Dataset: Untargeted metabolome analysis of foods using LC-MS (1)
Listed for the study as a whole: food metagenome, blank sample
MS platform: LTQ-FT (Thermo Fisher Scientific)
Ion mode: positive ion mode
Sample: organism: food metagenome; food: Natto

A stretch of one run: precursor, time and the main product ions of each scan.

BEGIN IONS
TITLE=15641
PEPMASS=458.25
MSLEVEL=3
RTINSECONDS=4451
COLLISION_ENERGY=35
449.2587 90
440.4225 108
415.2864 999
412.9721 141
401.6686 147
367.8530 52
359.2487 69
335.3379 47
334.3675 71
287.1500 186
261.1737 411
243.0674 205
213.0295 108
163.1586 93
END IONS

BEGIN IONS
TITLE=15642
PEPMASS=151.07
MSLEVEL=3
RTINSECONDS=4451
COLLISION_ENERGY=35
106.7918 999
END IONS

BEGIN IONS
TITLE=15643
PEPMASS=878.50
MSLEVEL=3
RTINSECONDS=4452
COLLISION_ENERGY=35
861.6348 219
860.5861 999
834.7220 57
747.4822 376
690.3577 335
633.5284 210
611.4269 157
593.9121 303
554.1578 73
483.5077 108
444.3889 58
342.9682 80
332.8566 57
325.1580 65
END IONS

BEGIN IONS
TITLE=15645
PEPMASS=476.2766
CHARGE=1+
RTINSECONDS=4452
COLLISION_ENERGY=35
458.2280 67
335.2895 999
END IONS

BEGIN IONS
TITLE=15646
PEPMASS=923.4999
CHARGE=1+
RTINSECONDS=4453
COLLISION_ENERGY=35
905.5766 446
872.8676 264
787.6479 157
761.6325 171
755.3730 172
743.5172 231
742.3557 297
725.2047 777
616.9277 202
581.2843 999
580.4752 218
567.1059 493
549.1426 161
423.4441 770
END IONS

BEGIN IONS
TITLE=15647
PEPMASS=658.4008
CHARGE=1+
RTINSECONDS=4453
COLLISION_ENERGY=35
623.2132 402
586.4531 478
527.1892 71
522.8636 826
316.8846 99
299.3729 999
END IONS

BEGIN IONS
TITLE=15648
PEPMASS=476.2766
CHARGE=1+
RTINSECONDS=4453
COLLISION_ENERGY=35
459.2817 66
458.3195 15
336.3041 999
335.3214 259
END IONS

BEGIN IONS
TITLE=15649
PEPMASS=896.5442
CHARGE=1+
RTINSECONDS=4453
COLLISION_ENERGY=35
878.5233 999
856.1072 18
829.5628 30
765.1620 55
752.5901 19
747.4202 22
736.5015 30
734.4343 31
629.2234 19
611.3823 26
554.3989 123
483.3093 18
343.2662 173
325.2057 19
END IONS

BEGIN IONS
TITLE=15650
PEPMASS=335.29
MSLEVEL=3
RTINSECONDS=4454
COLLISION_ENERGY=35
261.3998 999
187.0509 524
173.2023 912
163.1062 588
161.1841 688
159.1113 342
149.1111 980
145.0253 579
135.0318 594
133.0905 587
131.1011 337
121.0432 786
118.9138 484
106.8919 356
END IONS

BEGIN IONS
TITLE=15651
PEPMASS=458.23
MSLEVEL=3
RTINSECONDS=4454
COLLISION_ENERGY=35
440.3838 43
415.1721 999
406.5794 206
360.6871 52
345.4442 302
304.3168 151
275.3318 149
261.1862 305
243.2354 114
189.3598 52
176.9756 40
163.2290 108
END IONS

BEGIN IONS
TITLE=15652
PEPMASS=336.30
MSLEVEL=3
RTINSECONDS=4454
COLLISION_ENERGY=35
262.2347 999
261.2023 227
244.1621 409
187.3399 259
176.2350 414
174.0920 689
173.1931 425
160.1533 251
146.1028 494
144.8828 461
134.0817 332
132.0435 297
130.9584 256
105.9498 292
END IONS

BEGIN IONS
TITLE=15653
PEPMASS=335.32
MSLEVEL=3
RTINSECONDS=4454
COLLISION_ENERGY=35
261.4597 245
243.2924 273
191.0667 233
175.0066 223
173.0546 296
161.2870 337
158.9596 717
155.1505 267
146.9790 504
145.1863 999
133.1606 492
122.9988 201
119.1131 292
107.0034 256
END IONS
